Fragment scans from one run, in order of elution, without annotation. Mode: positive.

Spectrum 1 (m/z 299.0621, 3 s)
# | m/z (Th) | I
1 | 52.055 | 128
2 | 91.058 | 235
3 | 167.081 | 157
4 | 224.178 | 323
5 | 268.997 | 494
6 | 283.049 | 151
7 | 285.028 | 999
8 | 299.061 | 283

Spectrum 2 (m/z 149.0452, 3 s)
# | m/z (Th) | I
1 | 53.951 | 20
2 | 65.039 | 46
3 | 67.030 | 999
4 | 73.047 | 237
5 | 75.027 | 95
6 | 91.058 | 403
7 | 93.037 | 188
8 | 93.054 | 47
9 | 93.070 | 44
10 | 114.074 | 24
11 | 121.029 | 137
12 | 121.039 | 35
13 | 121.065 | 55
14 | 131.033 | 25
15 | 133.014 | 32
16 | 137.967 | 21
17 | 149.045 | 169

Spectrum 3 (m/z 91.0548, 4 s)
# | m/z (Th) | I
1 | 53.896 | 8
2 | 64.019 | 53
3 | 65.039 | 218
4 | 73.048 | 16
5 | 91.055 | 999

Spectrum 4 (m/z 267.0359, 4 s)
# | m/z (Th) | I
1 | 73.048 | 693
2 | 91.058 | 999
3 | 227.022 | 110
4 | 227.769 | 144
5 | 229.002 | 150
6 | 252.983 | 216
7 | 265.019 | 149
8 | 267.033 | 150

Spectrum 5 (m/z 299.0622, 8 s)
# | m/z (Th) | I
1 | 73.047 | 162
2 | 91.058 | 149
3 | 227.042 | 185
4 | 268.996 | 331
5 | 285.028 | 999
6 | 299.061 | 388

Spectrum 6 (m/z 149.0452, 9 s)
# | m/z (Th) | I
1 | 65.039 | 45
2 | 67.030 | 999
3 | 73.048 | 220
4 | 75.002 | 24
5 | 75.027 | 126
6 | 91.058 | 408
7 | 93.038 | 189
8 | 93.055 | 42
9 | 93.070 | 44
10 | 107.086 | 24
11 | 114.073 | 24
12 | 121.029 | 175
13 | 121.039 | 47
14 | 121.065 | 59
15 | 123.895 | 22
16 | 131.033 | 40
17 | 149.045 | 194

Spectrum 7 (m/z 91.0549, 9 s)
# | m/z (Th) | I
1 | 53.998 | 12
2 | 64.019 | 48
3 | 65.039 | 192
4 | 73.048 | 16
5 | 86.013 | 9
6 | 89.119 | 9
7 | 91.055 | 999

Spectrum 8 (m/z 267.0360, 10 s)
# | m/z (Th) | I
1 | 73.047 | 649
2 | 91.058 | 999
3 | 94.111 | 83
4 | 211.219 | 91
5 | 223.757 | 100
6 | 223.778 | 165
7 | 227.023 | 107
8 | 229.002 | 321
9 | 252.984 | 289
10 | 267.033 | 159

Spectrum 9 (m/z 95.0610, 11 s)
# | m/z (Th) | I
1 | 53.039 | 26
2 | 53.998 | 61
3 | 54.035 | 51
4 | 55.055 | 88
5 | 58.935 | 22
6 | 67.055 | 300
7 | 68.050 | 69
8 | 93.071 | 48
9 | 95.061 | 999

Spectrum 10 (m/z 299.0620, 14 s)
# | m/z (Th) | I
1 | 52.049 | 141
2 | 80.027 | 143
3 | 91.058 | 161
4 | 224.138 | 157
5 | 227.788 | 243
6 | 268.997 | 425
7 | 285.029 | 999
8 | 299.061 | 494

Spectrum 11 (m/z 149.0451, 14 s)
# | m/z (Th) | I
1 | 53.929 | 23
2 | 65.039 | 67
3 | 67.030 | 999
4 | 73.048 | 238
5 | 75.027 | 97
6 | 91.058 | 502
7 | 93.037 | 213
8 | 93.071 | 26
9 | 107.050 | 29
10 | 108.047 | 26
11 | 121.029 | 145
12 | 121.039 | 37
13 | 121.065 | 62
14 | 131.032 | 40
15 | 133.014 | 27
16 | 149.045 | 229

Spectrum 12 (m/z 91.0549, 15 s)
# | m/z (Th) | I
1 | 64.019 | 33
2 | 65.039 | 175
3 | 73.047 | 22
4 | 91.055 | 999

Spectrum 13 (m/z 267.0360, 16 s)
# | m/z (Th) | I
1 | 73.048 | 544
2 | 91.058 | 999
3 | 113.913 | 80
4 | 167.106 | 78
5 | 218.173 | 591
6 | 229.003 | 388
7 | 241.268 | 73
8 | 247.011 | 92
9 | 252.983 | 177
10 | 265.020 | 134
11 | 267.032 | 164

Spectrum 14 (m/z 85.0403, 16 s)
# | m/z (Th) | I
1 | 57.034 | 69
2 | 57.071 | 113
3 | 59.032 | 292
4 | 61.011 | 196
5 | 62.991 | 32
6 | 65.039 | 38
7 | 66.002 | 20
8 | 67.055 | 398
9 | 70.066 | 80
10 | 75.027 | 145
11 | 77.042 | 686
12 | 79.022 | 179
13 | 81.000 | 35
14 | 85.040 | 999

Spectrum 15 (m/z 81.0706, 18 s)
# | m/z (Th) | I
1 | 53.003 | 21
2 | 53.039 | 164
3 | 53.998 | 24
4 | 54.035 | 999
5 | 55.055 | 13
6 | 65.039 | 34
7 | 66.047 | 25
8 | 79.055 | 601
9 | 81.071 | 719

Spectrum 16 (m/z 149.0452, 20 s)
# | m/z (Th) | I
1 | 73.048 | 424
2 | 75.027 | 302
3 | 91.058 | 999
4 | 93.037 | 416
5 | 93.964 | 144
6 | 115.970 | 236
7 | 121.029 | 547
8 | 121.038 | 204
9 | 121.157 | 149
10 | 149.045 | 400

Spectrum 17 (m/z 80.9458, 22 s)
# | m/z (Th) | I
1 | 53.040 | 294
2 | 56.966 | 89
3 | 63.943 | 78
4 | 65.039 | 51
5 | 66.078 | 46
6 | 79.055 | 999
7 | 80.946 | 87

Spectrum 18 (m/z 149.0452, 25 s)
# | m/z (Th) | I
1 | 58.009 | 147
2 | 73.048 | 480
3 | 75.027 | 257
4 | 81.888 | 159
5 | 91.058 | 999
6 | 93.037 | 581
7 | 115.970 | 162
8 | 116.967 | 155
9 | 121.029 | 427
10 | 121.065 | 161
11 | 149.045 | 789

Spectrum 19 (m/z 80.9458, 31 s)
# | m/z (Th) | I
1 | 53.039 | 228
2 | 54.035 | 67
3 | 56.966 | 104
4 | 58.042 | 45
5 | 63.943 | 50
6 | 79.055 | 999
7 | 80.946 | 46

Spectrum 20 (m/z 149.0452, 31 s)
# | m/z (Th) | I
1 | 65.061 | 177
2 | 73.047 | 511
3 | 75.027 | 242
4 | 89.991 | 175
5 | 91.058 | 999
6 | 91.998 | 152
7 | 93.037 | 570
8 | 113.092 | 155
9 | 121.029 | 443
10 | 121.065 | 231
11 | 149.045 | 665

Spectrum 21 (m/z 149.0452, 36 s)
# | m/z (Th) | I
1 | 65.039 | 243
2 | 73.048 | 507
3 | 75.027 | 419
4 | 91.058 | 999
5 | 93.037 | 613
6 | 120.092 | 183
7 | 121.029 | 409
8 | 149.045 | 754

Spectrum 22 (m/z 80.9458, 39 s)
# | m/z (Th) | I
1 | 53.039 | 279
2 | 56.965 | 178
3 | 63.943 | 54
4 | 79.055 | 999
5 | 80.945 | 55

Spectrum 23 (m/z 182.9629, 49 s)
# | m/z (Th) | I
1 | 57.071 | 26
2 | 72.938 | 20
3 | 86.993 | 32
4 | 104.020 | 69
5 | 113.964 | 57
6 | 116.967 | 38
7 | 116.989 | 70
8 | 117.967 | 20
9 | 131.975 | 28
10 | 134.999 | 485
11 | 139.983 | 37
12 | 140.983 | 66
13 | 144.984 | 63
14 | 153.010 | 461
15 | 154.991 | 19
16 | 160.082 | 148
17 | 162.994 | 999
18 | 172.979 | 49
19 | 176.026 | 26
20 | 178.092 | 64
21 | 181.003 | 20

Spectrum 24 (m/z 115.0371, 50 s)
# | m/z (Th) | I
1 | 55.055 | 60
2 | 57.071 | 86
3 | 59.061 | 999
4 | 69.071 | 88
5 | 70.066 | 143
6 | 70.074 | 95
7 | 73.048 | 84
8 | 74.047 | 116
9 | 74.051 | 66
10 | 91.058 | 185
11 | 92.058 | 355
12 | 103.025 | 84
13 | 115.037 | 174

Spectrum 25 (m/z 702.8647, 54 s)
# | m/z (Th) | I
1 | 90.977 | 682
2 | 158.964 | 600
3 | 226.952 | 999
4 | 226.973 | 19
5 | 294.939 | 25
6 | 362.926 | 62

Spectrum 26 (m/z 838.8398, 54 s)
# | m/z (Th) | I
1 | 90.977 | 499
2 | 158.964 | 529
3 | 226.932 | 14
4 | 226.952 | 999
5 | 294.881 | 14
6 | 294.939 | 46
7 | 362.869 | 13
8 | 362.926 | 169
9 | 430.914 | 59

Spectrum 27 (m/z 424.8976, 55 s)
# | m/z (Th) | I
1 | 90.977 | 999
2 | 106.951 | 25
3 | 158.964 | 12
4 | 217.932 | 44
5 | 220.935 | 478
6 | 288.922 | 109

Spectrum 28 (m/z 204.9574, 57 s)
# | m/z (Th) | I
1 | 60.045 | 62
2 | 64.917 | 56
3 | 72.082 | 221
4 | 90.977 | 999
5 | 147.051 | 101
6 | 167.098 | 50
7 | 177.061 | 99
8 | 180.182 | 54

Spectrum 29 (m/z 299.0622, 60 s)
# | m/z (Th) | I
1 | 57.985 | 33
2 | 91.058 | 51
3 | 149.898 | 38
4 | 214.006 | 551
5 | 267.000 | 49
6 | 281.051 | 83
7 | 283.031 | 196
8 | 285.030 | 69
9 | 299.062 | 999

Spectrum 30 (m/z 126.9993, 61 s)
# | m/z (Th) | I
1 | 53.039 | 17
2 | 55.935 | 21
3 | 81.070 | 23
4 | 83.049 | 19
5 | 84.082 | 91
6 | 103.984 | 179
7 | 121.994 | 999

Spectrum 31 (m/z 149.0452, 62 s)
# | m/z (Th) | I
1 | 57.084 | 200
2 | 73.048 | 374
3 | 85.048 | 444
4 | 91.058 | 999
5 | 93.037 | 392
6 | 121.029 | 541
7 | 121.065 | 226
8 | 131.127 | 242
9 | 149.045 | 460

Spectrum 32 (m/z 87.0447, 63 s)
# | m/z (Th) | I
1 | 53.003 | 47
2 | 55.055 | 46
3 | 59.050 | 112
4 | 69.071 | 830
5 | 70.066 | 32
6 | 87.045 | 999

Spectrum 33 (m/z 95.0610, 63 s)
# | m/z (Th) | I
1 | 55.055 | 51
2 | 65.039 | 24
3 | 67.055 | 172
4 | 68.050 | 51
5 | 95.061 | 999

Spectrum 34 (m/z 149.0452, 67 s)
# | m/z (Th) | I
1 | 73.047 | 372
2 | 75.027 | 222
3 | 88.915 | 200
4 | 91.058 | 999
5 | 93.037 | 588
6 | 121.029 | 178
7 | 149.045 | 715

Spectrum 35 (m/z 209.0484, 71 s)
# | m/z (Th) | I
1 | 163.957 | 263
2 | 209.048 | 999

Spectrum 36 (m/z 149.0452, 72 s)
# | m/z (Th) | I
1 | 73.047 | 532
2 | 75.027 | 363
3 | 91.058 | 999
4 | 93.037 | 415
5 | 121.029 | 325
6 | 149.045 | 584

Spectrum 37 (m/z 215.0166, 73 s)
# | m/z (Th) | I
1 | 55.055 | 26
2 | 70.066 | 821
3 | 72.082 | 234
4 | 74.097 | 22
5 | 83.086 | 23
6 | 86.097 | 23
7 | 116.071 | 297
8 | 169.012 | 45
9 | 182.110 | 16
10 | 187.124 | 31
11 | 197.007 | 26
12 | 215.017 | 999

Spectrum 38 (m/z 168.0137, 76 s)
# | m/z (Th) | I
1 | 58.929 | 17
2 | 103.983 | 21
3 | 116.966 | 105
4 | 121.994 | 43
5 | 130.982 | 640
6 | 132.960 | 19
7 | 140.004 | 40
8 | 142.981 | 20
9 | 144.998 | 999
10 | 153.998 | 50
11 | 163.020 | 97
12 | 168.014 | 60

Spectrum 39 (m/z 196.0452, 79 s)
# | m/z (Th) | I
1 | 50.068 | 45
2 | 54.916 | 41
3 | 80.946 | 47
4 | 116.966 | 139
5 | 130.982 | 999
6 | 142.982 | 110
7 | 153.998 | 240
8 | 154.982 | 78
9 | 156.998 | 160
10 | 171.014 | 619
11 | 173.028 | 59
12 | 175.176 | 53
13 | 190.954 | 61
14 | 190.985 | 166
15 | 192.965 | 70
16 | 193.057 | 57

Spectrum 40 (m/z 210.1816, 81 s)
# | m/z (Th) | I
1 | 57.071 | 129
2 | 74.097 | 999
3 | 116.966 | 56
4 | 130.982 | 123
5 | 144.998 | 153
6 | 185.029 | 85
7 | 205.000 | 99

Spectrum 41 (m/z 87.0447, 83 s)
# | m/z (Th) | I
1 | 53.003 | 76
2 | 55.055 | 67
3 | 56.966 | 92
4 | 59.042 | 22
5 | 59.050 | 136
6 | 69.034 | 43
7 | 69.071 | 972
8 | 70.066 | 55
9 | 74.015 | 27
10 | 87.045 | 999

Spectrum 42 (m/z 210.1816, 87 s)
# | m/z (Th) | I
1 | 57.071 | 72
2 | 62.025 | 43
3 | 62.056 | 56
4 | 74.097 | 999
5 | 116.966 | 68
6 | 144.962 | 97
7 | 148.977 | 58
8 | 170.996 | 50
9 | 192.102 | 54
10 | 202.247 | 48
11 | 205.928 | 58

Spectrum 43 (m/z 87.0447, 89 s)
# | m/z (Th) | I
1 | 53.003 | 80
2 | 55.055 | 64
3 | 56.966 | 106
4 | 59.050 | 141
5 | 69.071 | 974
6 | 70.066 | 53
7 | 84.016 | 35
8 | 87.045 | 999

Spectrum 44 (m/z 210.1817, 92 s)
# | m/z (Th) | I
1 | 57.071 | 81
2 | 74.097 | 999
3 | 81.070 | 50
4 | 108.889 | 45
5 | 116.966 | 84
6 | 144.961 | 100
7 | 148.977 | 55
8 | 151.977 | 81

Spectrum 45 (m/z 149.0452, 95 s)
# | m/z (Th) | I
1 | 73.047 | 569
2 | 75.027 | 447
3 | 91.058 | 999
4 | 93.037 | 726
5 | 121.029 | 365
6 | 149.045 | 708

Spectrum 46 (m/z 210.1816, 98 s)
# | m/z (Th) | I
1 | 57.071 | 122
2 | 69.044 | 43
3 | 70.066 | 74
4 | 74.097 | 999
5 | 79.878 | 38
6 | 108.123 | 39
7 | 116.967 | 70
8 | 144.961 | 102
9 | 187.917 | 60
10 | 205.926 | 47

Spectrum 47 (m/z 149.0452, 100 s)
# | m/z (Th) | I
1 | 73.047 | 395
2 | 75.027 | 247
3 | 91.058 | 999
4 | 93.037 | 419
5 | 93.071 | 134
6 | 107.907 | 156
7 | 121.028 | 312
8 | 149.045 | 399

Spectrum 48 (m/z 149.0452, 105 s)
# | m/z (Th) | I
1 | 55.084 | 226
2 | 73.047 | 526
3 | 73.996 | 180
4 | 75.027 | 312
5 | 89.969 | 147
6 | 91.058 | 999
7 | 93.037 | 586
8 | 121.028 | 500
9 | 149.045 | 490

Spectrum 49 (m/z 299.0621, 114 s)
# | m/z (Th) | I
1 | 73.047 | 50
2 | 81.056 | 22
3 | 91.058 | 50
4 | 95.954 | 22
5 | 201.123 | 39
6 | 201.790 | 25
7 | 219.966 | 143
8 | 266.999 | 63
9 | 281.049 | 45
10 | 283.030 | 202
11 | 285.029 | 76
12 | 299.062 | 999

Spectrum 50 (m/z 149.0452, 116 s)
# | m/z (Th) | I
1 | 51.064 | 124
2 | 73.047 | 408
3 | 74.889 | 130
4 | 75.027 | 358
5 | 91.058 | 999
6 | 93.037 | 398
7 | 121.029 | 541
8 | 133.016 | 127
9 | 134.975 | 146
10 | 149.045 | 671

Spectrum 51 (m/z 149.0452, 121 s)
# | m/z (Th) | I
1 | 73.048 | 545
2 | 74.982 | 157
3 | 75.027 | 340
4 | 91.052 | 170
5 | 91.058 | 999
6 | 93.037 | 478
7 | 121.028 | 511
8 | 121.065 | 226
9 | 149.044 | 663

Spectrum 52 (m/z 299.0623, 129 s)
# | m/z (Th) | I
1 | 91.058 | 57
2 | 110.898 | 23
3 | 129.093 | 22
4 | 219.956 | 102
5 | 219.982 | 55
6 | 254.271 | 24
7 | 266.999 | 62
8 | 281.053 | 68
9 | 283.030 | 221
10 | 285.028 | 68
11 | 299.062 | 999

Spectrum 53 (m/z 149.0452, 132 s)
# | m/z (Th) | I
1 | 73.047 | 551
2 | 75.027 | 405
3 | 91.058 | 999
4 | 93.037 | 416
5 | 114.086 | 182
6 | 121.029 | 510
7 | 149.045 | 720

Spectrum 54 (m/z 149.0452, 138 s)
# | m/z (Th) | I
1 | 71.885 | 168
2 | 73.047 | 543
3 | 75.027 | 447
4 | 83.921 | 182
5 | 91.058 | 999
6 | 93.037 | 418
7 | 121.029 | 448
8 | 121.065 | 221
9 | 124.143 | 179
10 | 133.014 | 234
11 | 149.045 | 929

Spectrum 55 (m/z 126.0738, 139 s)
# | m/z (Th) | I
1 | 56.966 | 84
2 | 59.032 | 124
3 | 70.066 | 87
4 | 75.027 | 231
5 | 77.043 | 178
6 | 84.960 | 999
7 | 93.037 | 355
8 | 102.971 | 178
9 | 103.058 | 127

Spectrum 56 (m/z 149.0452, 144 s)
# | m/z (Th) | I
1 | 63.905 | 134
2 | 73.047 | 665
3 | 73.105 | 130
4 | 75.027 | 327
5 | 91.058 | 999
6 | 93.037 | 541
7 | 115.970 | 221
8 | 121.029 | 323
9 | 121.065 | 200
10 | 149.045 | 648

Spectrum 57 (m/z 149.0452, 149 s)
# | m/z (Th) | I
1 | 73.048 | 568
2 | 75.027 | 308
3 | 91.058 | 999
4 | 93.037 | 509
5 | 121.029 | 240
6 | 121.065 | 175
7 | 149.045 | 568

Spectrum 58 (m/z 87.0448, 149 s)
# | m/z (Th) | I
1 | 53.003 | 58
2 | 55.055 | 73
3 | 56.966 | 197
4 | 59.050 | 141
5 | 60.066 | 25
6 | 69.034 | 40
7 | 69.071 | 846
8 | 70.066 | 74
9 | 84.016 | 42
10 | 87.045 | 999

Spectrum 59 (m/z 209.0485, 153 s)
# | m/z (Th) | I
1 | 123.024 | 90
2 | 135.023 | 116
3 | 185.928 | 125
4 | 203.939 | 999

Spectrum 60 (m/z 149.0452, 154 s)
# | m/z (Th) | I
1 | 58.005 | 142
2 | 73.047 | 572
3 | 75.027 | 270
4 | 91.058 | 999
5 | 93.037 | 601
6 | 116.966 | 146
7 | 121.028 | 163
8 | 121.066 | 231
9 | 145.998 | 143
10 | 149.045 | 741

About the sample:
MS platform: Q Exactive HF
Preparation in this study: Cell pellets from exponentially growing cultures extracted with 20% or 80% MeOH; CutA protein flow-injected with extract; Q Exactive HF.
Run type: medium control
Medium: BG11
Extract: 20% methanol
Treatment: CutA protein flow injection
Title: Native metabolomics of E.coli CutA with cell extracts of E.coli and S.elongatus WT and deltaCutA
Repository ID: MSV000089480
